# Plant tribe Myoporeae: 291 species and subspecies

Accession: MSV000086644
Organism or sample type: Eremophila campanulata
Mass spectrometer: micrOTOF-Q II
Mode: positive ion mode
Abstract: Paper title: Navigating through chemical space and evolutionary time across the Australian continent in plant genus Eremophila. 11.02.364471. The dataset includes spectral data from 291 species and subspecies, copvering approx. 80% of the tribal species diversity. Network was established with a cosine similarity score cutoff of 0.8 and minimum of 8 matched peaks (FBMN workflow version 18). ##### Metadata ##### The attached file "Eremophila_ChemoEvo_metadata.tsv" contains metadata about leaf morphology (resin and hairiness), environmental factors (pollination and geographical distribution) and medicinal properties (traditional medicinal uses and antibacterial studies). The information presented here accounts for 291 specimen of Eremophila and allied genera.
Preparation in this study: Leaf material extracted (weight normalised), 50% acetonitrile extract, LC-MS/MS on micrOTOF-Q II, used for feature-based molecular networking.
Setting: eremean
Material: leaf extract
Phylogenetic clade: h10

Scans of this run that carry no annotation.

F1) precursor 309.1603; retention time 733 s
M/Z | Height
151.075 | 999
151.111 | 846
85.065 | 806
83.048 | 769
147.080 | 462
105.070 | 427
149.096 | 414
251.164 | 308
93.069 | 292
119.083 | 225

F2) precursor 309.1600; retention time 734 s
M/Z | Height
151.111 | 999
85.064 | 574
151.075 | 374
83.049 | 314
147.082 | 206
119.084 | 188
105.069 | 182
249.144 | 178
149.094 | 152
152.117 | 127

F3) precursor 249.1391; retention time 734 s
M/Z | Height
151.111 | 999
105.069 | 448
109.064 | 359
119.085 | 342
83.050 | 304
91.053 | 253
147.079 | 249
85.065 | 240
151.076 | 228
133.065 | 194

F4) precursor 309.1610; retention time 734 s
M/Z | Height
151.111 | 999
85.065 | 251
147.078 | 215
83.049 | 180
151.074 | 154
152.115 | 146
119.087 | 132
105.068 | 130
249.146 | 129
149.094 | 127

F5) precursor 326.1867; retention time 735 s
M/Z | Height
151.112 | 999
249.148 | 370
85.064 | 205
147.080 | 131
152.115 | 117
83.051 | 77
119.086 | 68
151.076 | 59
250.150 | 52
165.091 | 47

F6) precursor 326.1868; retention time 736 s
M/Z | Height
151.111 | 999
249.148 | 301
85.064 | 149
147.080 | 107
152.116 | 107
119.085 | 88
231.139 | 62
165.091 | 55
251.159 | 54
151.074 | 35

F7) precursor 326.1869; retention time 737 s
M/Z | Height
151.111 | 999
249.147 | 376
85.064 | 159
152.114 | 128
147.082 | 110
119.084 | 89
203.144 | 60
250.154 | 56
93.070 | 44
149.099 | 39

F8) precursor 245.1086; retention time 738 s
M/Z | Height
199.112 | 999
184.089 | 645
83.048 | 410
171.118 | 311
156.092 | 262
149.092 | 166
185.058 | 157
200.122 | 152
185.096 | 147
129.065 | 85

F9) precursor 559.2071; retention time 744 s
M/Z | Height
245.117 | 999
83.048 | 440
177.052 | 327
246.121 | 147
357.135 | 147
207.060 | 125
195.069 | 93
121.065 | 86
261.107 | 79
401.164 | 70

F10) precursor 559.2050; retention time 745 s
M/Z | Height
245.118 | 999
246.120 | 251
83.049 | 250
177.054 | 228
207.067 | 122
195.062 | 89
105.071 | 78
149.064 | 72
401.151 | 70
267.116 | 69

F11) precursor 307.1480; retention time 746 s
M/Z | Height
83.049 | 999
149.094 | 447
151.109 | 135
107.078 | 121
119.083 | 109
247.137 | 109
84.053 | 104
135.079 | 103
163.078 | 85
149.060 | 75

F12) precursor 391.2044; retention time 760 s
M/Z | Height
191.069 | 999
83.049 | 522
167.109 | 217
275.126 | 212
147.078 | 152
233.151 | 121
149.092 | 118
163.077 | 109
192.075 | 100
91.051 | 69

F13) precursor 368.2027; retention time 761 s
M/Z | Height
231.138 | 999
134.109 | 806
133.101 | 626
189.092 | 342
143.085 | 290
81.070 | 270
145.102 | 270
185.130 | 254
123.045 | 243
171.081 | 239

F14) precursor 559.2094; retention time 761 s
M/Z | Height
245.116 | 999
83.050 | 250
246.119 | 199
207.062 | 134
195.061 | 124
177.054 | 113
267.082 | 77
105.069 | 62
149.097 | 61
226.072 | 58

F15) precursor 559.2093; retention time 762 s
M/Z | Height
245.118 | 999
83.049 | 314
177.059 | 166
207.060 | 137
105.068 | 90
267.092 | 87
246.133 | 77
163.068 | 70
195.067 | 49
373.191 | 45

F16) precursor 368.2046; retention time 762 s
M/Z | Height
134.108 | 999
231.139 | 865
133.104 | 512
143.087 | 339
189.092 | 333
145.103 | 316
185.134 | 296
123.044 | 276
213.124 | 220
81.070 | 218

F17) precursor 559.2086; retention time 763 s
M/Z | Height
245.117 | 999
83.049 | 283
246.120 | 243
177.056 | 182
105.072 | 124
195.068 | 124
267.087 | 111
207.064 | 93
263.131 | 63
149.069 | 62

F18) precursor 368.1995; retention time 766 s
M/Z | Height
134.110 | 999
231.139 | 757
133.101 | 641
189.091 | 398
185.130 | 380
145.099 | 362
143.084 | 339
123.045 | 299
171.080 | 255
232.141 | 215

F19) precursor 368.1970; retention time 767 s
M/Z | Height
231.139 | 999
134.109 | 876
133.101 | 630
143.087 | 510
189.088 | 493
185.133 | 380
171.081 | 281
119.084 | 273
213.127 | 272
145.101 | 248

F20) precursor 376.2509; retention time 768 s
M/Z | Height
292.202 | 999
302.188 | 930
293.185 | 739
209.128 | 730
303.199 | 497
275.165 | 356
359.240 | 297
147.142 | 278
84.085 | 256
294.209 | 242

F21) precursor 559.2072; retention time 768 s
M/Z | Height
83.049 | 999
245.116 | 991
177.051 | 320
105.067 | 142
246.125 | 138
357.136 | 112
195.062 | 82
149.093 | 77
207.065 | 65
227.111 | 63

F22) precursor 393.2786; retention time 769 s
M/Z | Height
376.260 | 999
377.264 | 212
83.050 | 159
331.193 | 30
378.271 | 24
293.185 | 22
245.114 | 17
163.068 | 16
292.199 | 16
237.082 | 16

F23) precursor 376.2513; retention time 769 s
M/Z | Height
302.185 | 999
293.190 | 912
292.202 | 824
209.126 | 424
275.177 | 306
303.189 | 198
294.188 | 180
358.241 | 176
358.279 | 164
303.241 | 160

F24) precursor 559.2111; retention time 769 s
M/Z | Height
83.048 | 999
245.117 | 621
246.115 | 189
177.053 | 179
357.134 | 142
105.072 | 72
358.135 | 66
195.068 | 64
84.054 | 61
207.066 | 48

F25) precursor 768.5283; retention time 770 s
M/Z | Height
376.261 | 999
393.285 | 660
394.283 | 345
377.261 | 304
378.235 | 78
759.737 | 41
395.268 | 39
375.898 | 38

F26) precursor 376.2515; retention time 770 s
M/Z | Height
302.186 | 999
292.200 | 804
293.186 | 803
209.128 | 387
358.255 | 222
275.172 | 199
294.189 | 154
303.187 | 137
218.132 | 90
293.298 | 69

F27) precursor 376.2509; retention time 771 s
M/Z | Height
302.186 | 999
292.202 | 649
293.187 | 572
209.129 | 399
275.176 | 190
303.185 | 162
294.187 | 143
218.132 | 130
358.241 | 125
208.144 | 94

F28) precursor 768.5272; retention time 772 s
M/Z | Height
376.259 | 999
393.285 | 556
394.289 | 179
377.264 | 177
378.263 | 43
175.054 | 24
528.509 | 22

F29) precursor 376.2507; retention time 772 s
M/Z | Height
302.186 | 999
293.188 | 656
292.201 | 526
209.130 | 291
303.188 | 175
275.165 | 167
358.249 | 161
210.132 | 93
294.185 | 90
219.118 | 88

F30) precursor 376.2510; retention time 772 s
M/Z | Height
302.185 | 999
292.203 | 510
293.188 | 445
209.126 | 388
358.250 | 160
303.190 | 131
218.126 | 103
275.180 | 99
294.189 | 81
125.068 | 50

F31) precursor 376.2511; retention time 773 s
M/Z | Height
302.184 | 999
293.187 | 605
292.202 | 593
209.128 | 516
303.188 | 246
358.252 | 155
294.193 | 140
275.176 | 133
303.228 | 75
210.132 | 66

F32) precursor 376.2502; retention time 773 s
M/Z | Height
302.186 | 999
293.188 | 856
292.200 | 635
209.129 | 460
303.186 | 218
358.246 | 176
294.191 | 156
275.182 | 106
210.124 | 91
208.148 | 87

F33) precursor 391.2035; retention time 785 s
M/Z | Height
376.259 | 999
83.049 | 177
191.072 | 151
377.258 | 109
245.117 | 87
275.125 | 60
167.105 | 54
163.076 | 45
151.088 | 44
209.108 | 41

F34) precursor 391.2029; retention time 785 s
M/Z | Height
376.258 | 999
83.046 | 366
191.068 | 300
167.105 | 162
275.129 | 133
292.202 | 78
377.268 | 71
245.114 | 65
147.075 | 57
192.089 | 57

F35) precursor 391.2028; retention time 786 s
M/Z | Height
376.264 | 999
191.070 | 432
83.049 | 368
275.126 | 148
167.105 | 122
377.268 | 97
245.117 | 88
135.078 | 69
147.080 | 69
209.085 | 60

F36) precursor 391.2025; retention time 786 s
M/Z | Height
376.257 | 999
191.070 | 692
83.050 | 406
275.131 | 244
167.107 | 199
147.079 | 155
377.257 | 105
163.073 | 91
125.095 | 81
192.070 | 70

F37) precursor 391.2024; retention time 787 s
M/Z | Height
191.070 | 999
376.262 | 751
83.048 | 357
275.130 | 331
167.105 | 263
147.077 | 258
192.073 | 127
233.155 | 126
163.072 | 115
135.081 | 86

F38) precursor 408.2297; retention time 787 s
M/Z | Height
191.070 | 999
275.129 | 841
83.048 | 631
167.106 | 487
276.132 | 218
247.134 | 186
147.084 | 137
233.154 | 127
192.072 | 99
209.087 | 96

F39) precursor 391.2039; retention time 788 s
M/Z | Height
191.070 | 999
376.256 | 812
83.049 | 617
167.107 | 313
275.127 | 254
147.079 | 139
119.085 | 129
163.073 | 117
192.077 | 110
125.098 | 103

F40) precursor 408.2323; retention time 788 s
M/Z | Height
275.130 | 999
191.070 | 786
167.105 | 679
83.049 | 388
276.129 | 235
147.082 | 234
247.133 | 172
192.074 | 130
233.151 | 130
209.078 | 82

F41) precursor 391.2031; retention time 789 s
M/Z | Height
191.071 | 999
376.259 | 787
83.048 | 590
275.124 | 393
167.106 | 218
147.081 | 202
119.085 | 194
163.079 | 154
192.068 | 102
233.162 | 99

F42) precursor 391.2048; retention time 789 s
M/Z | Height
191.070 | 999
376.258 | 700
83.048 | 396
275.125 | 307
167.107 | 256
147.080 | 167
163.075 | 149
192.082 | 95
247.133 | 93
119.084 | 87

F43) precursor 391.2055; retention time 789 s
M/Z | Height
191.070 | 999
376.260 | 799
83.049 | 512
275.127 | 311
167.108 | 226
192.074 | 165
147.080 | 149
233.149 | 148
163.075 | 135
377.261 | 111

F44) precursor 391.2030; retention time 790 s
M/Z | Height
376.263 | 999
191.069 | 872
83.048 | 661
275.127 | 311
167.107 | 283
147.079 | 269
377.266 | 169
192.069 | 150
163.074 | 123
119.083 | 117

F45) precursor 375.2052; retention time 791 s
M/Z | Height
302.187 | 999
95.051 | 910
201.128 | 761
293.181 | 524
83.049 | 361
126.066 | 331
275.180 | 307
115.045 | 302
315.212 | 287
65.033 | 277

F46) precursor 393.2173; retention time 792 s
M/Z | Height
376.258 | 999
377.268 | 245
191.143 | 120
133.102 | 104
83.048 | 99
201.127 | 98
191.076 | 97
219.135 | 87
297.166 | 83
192.080 | 63

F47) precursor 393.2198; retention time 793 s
M/Z | Height
376.258 | 999
191.143 | 436
297.172 | 322
95.048 | 306
201.126 | 278
175.144 | 242
377.261 | 231
119.086 | 227
219.137 | 207
133.103 | 138

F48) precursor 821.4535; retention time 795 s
M/Z | Height
375.219 | 999
297.171 | 620
393.226 | 460
309.169 | 334
315.188 | 322
333.209 | 280
376.215 | 280
357.206 | 190
113.096 | 187
411.248 | 154

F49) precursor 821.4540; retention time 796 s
M/Z | Height
375.215 | 999
393.226 | 482
297.176 | 476
376.222 | 264
113.095 | 256
315.186 | 230
333.205 | 227
309.169 | 214
394.233 | 200
357.201 | 155

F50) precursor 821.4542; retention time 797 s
M/Z | Height
375.216 | 999
297.174 | 730
393.234 | 417
309.168 | 308
315.192 | 308
376.218 | 264
333.206 | 253
113.094 | 250
357.205 | 219
201.127 | 141

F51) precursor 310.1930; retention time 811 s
M/Z | Height
215.142 | 999
81.070 | 874
233.153 | 775
109.102 | 704
133.102 | 697
135.118 | 654
145.101 | 565
95.085 | 544
173.093 | 533
151.077 | 474

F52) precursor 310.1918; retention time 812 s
M/Z | Height
81.070 | 999
215.141 | 880
135.116 | 684
233.153 | 597
109.100 | 593
95.086 | 502
173.132 | 453
107.084 | 415
187.149 | 401
173.094 | 380

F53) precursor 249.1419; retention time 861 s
M/Z | Height
109.101 | 999
67.054 | 305
147.078 | 155
83.049 | 129
81.070 | 127
125.022 | 118
97.032 | 69
107.086 | 68
143.078 | 65
69.071 | 62

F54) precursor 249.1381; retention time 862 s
M/Z | Height
109.100 | 999
67.055 | 473
83.051 | 170
81.068 | 154
91.053 | 135
69.064 | 122
133.101 | 120
147.080 | 117
69.033 | 107
119.084 | 102

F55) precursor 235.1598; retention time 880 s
M/Z | Height
83.049 | 999
107.084 | 726
93.069 | 441
131.085 | 228
135.118 | 166
81.068 | 113
95.085 | 113
91.054 | 100
145.112 | 95
108.085 | 88

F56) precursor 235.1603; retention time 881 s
M/Z | Height
83.049 | 999
107.085 | 542
135.115 | 540
93.069 | 381
91.054 | 109
79.055 | 103
84.051 | 103
131.083 | 99
109.102 | 63
105.074 | 61

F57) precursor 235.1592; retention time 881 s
M/Z | Height
83.048 | 999
107.085 | 585
135.118 | 269
93.069 | 220
79.053 | 165
91.052 | 162
84.055 | 113
105.066 | 67
131.082 | 61
81.071 | 53

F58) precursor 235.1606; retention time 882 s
M/Z | Height
83.048 | 999
107.086 | 710
135.116 | 341
93.069 | 331
79.054 | 123
105.069 | 85
108.092 | 78
131.085 | 77
91.051 | 73
80.056 | 58

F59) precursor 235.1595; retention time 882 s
M/Z | Height
83.049 | 999
107.086 | 419
93.071 | 202
135.116 | 170
79.055 | 114
84.052 | 78
108.091 | 61
81.070 | 49
136.122 | 48
77.037 | 44

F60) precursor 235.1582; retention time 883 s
M/Z | Height
83.049 | 999
107.086 | 666
135.115 | 216
93.071 | 199
79.051 | 119
108.085 | 101
91.053 | 100
84.055 | 55
105.068 | 41
119.082 | 37

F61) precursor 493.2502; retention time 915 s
M/Z | Height
83.048 | 999
191.070 | 970
145.065 | 755
247.133 | 577
303.200 | 283
163.075 | 270
119.086 | 269
437.201 | 201
127.043 | 191
135.079 | 174

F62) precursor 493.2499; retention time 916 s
M/Z | Height
191.070 | 999
247.137 | 909
145.063 | 727
83.048 | 661
303.192 | 496
163.077 | 438
127.039 | 360
119.086 | 228
133.099 | 193
187.143 | 177

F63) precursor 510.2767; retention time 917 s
M/Z | Height
191.070 | 999
247.132 | 550
145.065 | 464
83.048 | 365
303.197 | 290
163.076 | 265
301.178 | 196
119.082 | 170
117.072 | 144
285.177 | 137

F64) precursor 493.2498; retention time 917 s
M/Z | Height
191.070 | 999
145.064 | 770
247.132 | 709
83.048 | 595
163.073 | 590
303.193 | 360
119.086 | 269
127.039 | 259
123.119 | 248
163.148 | 159

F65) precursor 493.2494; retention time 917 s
M/Z | Height
191.070 | 999
145.065 | 889
247.133 | 637
83.049 | 519
163.075 | 461
303.195 | 357
127.039 | 320
119.085 | 287
437.199 | 251
81.033 | 213

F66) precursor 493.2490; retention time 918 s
M/Z | Height
191.069 | 999
145.064 | 949
247.132 | 633
83.050 | 535
303.195 | 354
163.076 | 343
119.084 | 231
127.036 | 221
123.115 | 215
437.201 | 174

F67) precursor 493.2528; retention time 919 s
M/Z | Height
145.065 | 999
83.049 | 663
191.070 | 656
247.132 | 607
163.075 | 404
303.193 | 320
123.113 | 224
437.193 | 187
119.082 | 179
127.039 | 179

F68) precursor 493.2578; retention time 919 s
M/Z | Height
145.062 | 999
247.131 | 748
191.072 | 729
83.048 | 373
163.074 | 342
303.200 | 297
127.038 | 269
133.101 | 211
163.147 | 180
147.081 | 158

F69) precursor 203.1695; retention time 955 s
M/Z | Height
105.070 | 999
147.115 | 521
119.085 | 391
91.052 | 343
133.102 | 259
81.070 | 233
109.098 | 195
107.085 | 180
95.086 | 171
67.054 | 170

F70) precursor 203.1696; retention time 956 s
M/Z | Height
105.070 | 999
147.117 | 661
119.085 | 588
91.054 | 454
133.102 | 432
95.085 | 337
81.071 | 320
67.055 | 218
107.087 | 172
93.070 | 163

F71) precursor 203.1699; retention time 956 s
M/Z | Height
105.070 | 999
119.086 | 566
147.117 | 445
91.055 | 415
133.101 | 383
95.087 | 292
67.055 | 210
81.069 | 199
161.131 | 186
109.100 | 183

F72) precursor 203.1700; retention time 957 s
M/Z | Height
105.069 | 999
147.116 | 674
119.085 | 616
133.100 | 607
91.054 | 505
81.070 | 389
95.085 | 342
107.086 | 255
93.070 | 252
109.102 | 239

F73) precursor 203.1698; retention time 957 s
M/Z | Height
105.070 | 999
119.085 | 485
147.117 | 477
91.055 | 455
133.101 | 396
81.070 | 256
93.070 | 237
67.055 | 229
79.054 | 198
95.086 | 189

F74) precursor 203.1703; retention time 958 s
M/Z | Height
105.070 | 999
119.086 | 705
147.117 | 644
133.102 | 536
91.054 | 506
95.086 | 348
81.070 | 276
67.053 | 260
79.053 | 241
109.100 | 237

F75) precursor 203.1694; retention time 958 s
M/Z | Height
105.070 | 999
119.085 | 587
147.117 | 542
91.053 | 370
133.100 | 361
81.070 | 303
95.085 | 240
93.070 | 199
67.054 | 188
109.101 | 181

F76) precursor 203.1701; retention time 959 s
M/Z | Height
105.070 | 999
119.085 | 548
147.116 | 484
133.101 | 479
91.054 | 434
81.070 | 352
95.085 | 299
93.070 | 255
107.085 | 181
67.054 | 169

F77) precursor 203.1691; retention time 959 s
M/Z | Height
105.070 | 999
147.117 | 547
119.086 | 522
91.054 | 429
133.101 | 410
81.070 | 227
109.101 | 216
95.086 | 207
93.070 | 168
67.054 | 166

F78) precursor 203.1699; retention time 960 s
M/Z | Height
105.070 | 999
147.115 | 607
119.086 | 467
133.099 | 429
91.054 | 397
95.085 | 280
81.069 | 270
107.084 | 187
79.054 | 178
67.054 | 172

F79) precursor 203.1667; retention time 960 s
M/Z | Height
105.070 | 999
119.085 | 682
147.117 | 595
133.101 | 451
91.054 | 397
95.086 | 285
81.069 | 267
109.101 | 214
161.132 | 177
79.054 | 171

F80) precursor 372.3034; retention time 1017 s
M/Z | Height
134.081 | 999
116.068 | 172
372.307 | 116
98.063 | 102
135.086 | 78
151.141 | 52
355.413 | 49
85.097 | 43
68.082 | 42
123.128 | 42

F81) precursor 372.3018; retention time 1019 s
M/Z | Height
134.081 | 999
116.073 | 122
85.100 | 55
98.062 | 52
149.111 | 48
135.083 | 38
71.080 | 37

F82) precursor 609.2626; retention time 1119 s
M/Z | Height
609.267 | 999
591.257 | 64
411.345 | 52
91.063 | 45

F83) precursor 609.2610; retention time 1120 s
M/Z | Height
609.270 | 999
577.461 | 40
580.256 | 36
580.484 | 35
217.115 | 35
519.233 | 34

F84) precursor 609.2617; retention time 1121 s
M/Z | Height
193.050 | 999
127.074 | 783
351.300 | 768

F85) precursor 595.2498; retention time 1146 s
M/Z | Height
595.250 | 999
535.237 | 43
446.657 | 41
262.144 | 39
593.269 | 35

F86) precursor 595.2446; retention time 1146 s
M/Z | Height
595.253 | 999
149.054 | 51
392.232 | 51
536.218 | 48
575.389 | 43
194.087 | 42

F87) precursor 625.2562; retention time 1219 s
M/Z | Height
625.263 | 999
538.240 | 160
451.224 | 58
521.388 | 55
217.198 | 53
371.153 | 53
543.268 | 50

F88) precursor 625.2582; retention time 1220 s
M/Z | Height
625.259 | 999
565.213 | 76
566.240 | 67
536.217 | 56
538.338 | 52
287.215 | 51
608.313 | 51
582.247 | 50
557.777 | 49

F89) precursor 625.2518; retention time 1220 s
M/Z | Height
625.260 | 999
538.239 | 46
521.306 | 43
538.368 | 40
539.312 | 40
465.293 | 34
549.229 | 34
281.186 | 33

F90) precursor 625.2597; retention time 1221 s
M/Z | Height
625.260 | 999
565.222 | 75
538.253 | 53
566.243 | 53
565.283 | 40
607.278 | 40
539.264 | 40
413.326 | 39
175.156 | 34

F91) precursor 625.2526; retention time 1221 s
M/Z | Height
538.259 | 999
565.228 | 761
566.257 | 651
556.480 | 596
452.212 | 559
565.375 | 468
607.273 | 449

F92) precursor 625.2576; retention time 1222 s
M/Z | Height
625.262 | 999
607.241 | 57
245.187 | 57
83.053 | 53
314.304 | 44

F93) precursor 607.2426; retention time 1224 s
M/Z | Height
547.231 | 999

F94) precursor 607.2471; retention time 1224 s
M/Z | Height
607.248 | 999
547.250 | 83
209.087 | 26

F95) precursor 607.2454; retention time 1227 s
M/Z | Height
607.253 | 999
547.232 | 61

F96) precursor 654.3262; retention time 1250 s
M/Z | Height
637.306 | 999
638.309 | 381
581.234 | 236
638.372 | 166
637.445 | 145
643.460 | 55
582.297 | 52

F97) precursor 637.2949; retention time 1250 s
M/Z | Height
581.247 | 999
582.246 | 382
525.178 | 226
393.072 | 100
582.336 | 96
583.249 | 72
609.989 | 51
337.018 | 49
526.188 | 47
363.196 | 46

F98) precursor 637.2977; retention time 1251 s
M/Z | Height
581.242 | 999
582.255 | 284
393.085 | 91
525.163 | 84
583.250 | 49

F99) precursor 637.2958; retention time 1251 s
M/Z | Height
637.304 | 999
581.238 | 843
582.248 | 334
525.177 | 104
393.084 | 47
583.241 | 43

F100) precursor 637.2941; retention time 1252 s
M/Z | Height
581.245 | 999
582.248 | 326
525.177 | 135
393.066 | 75
393.124 | 63
84.094 | 62
583.247 | 51
526.216 | 49
610.365 | 49
351.188 | 48
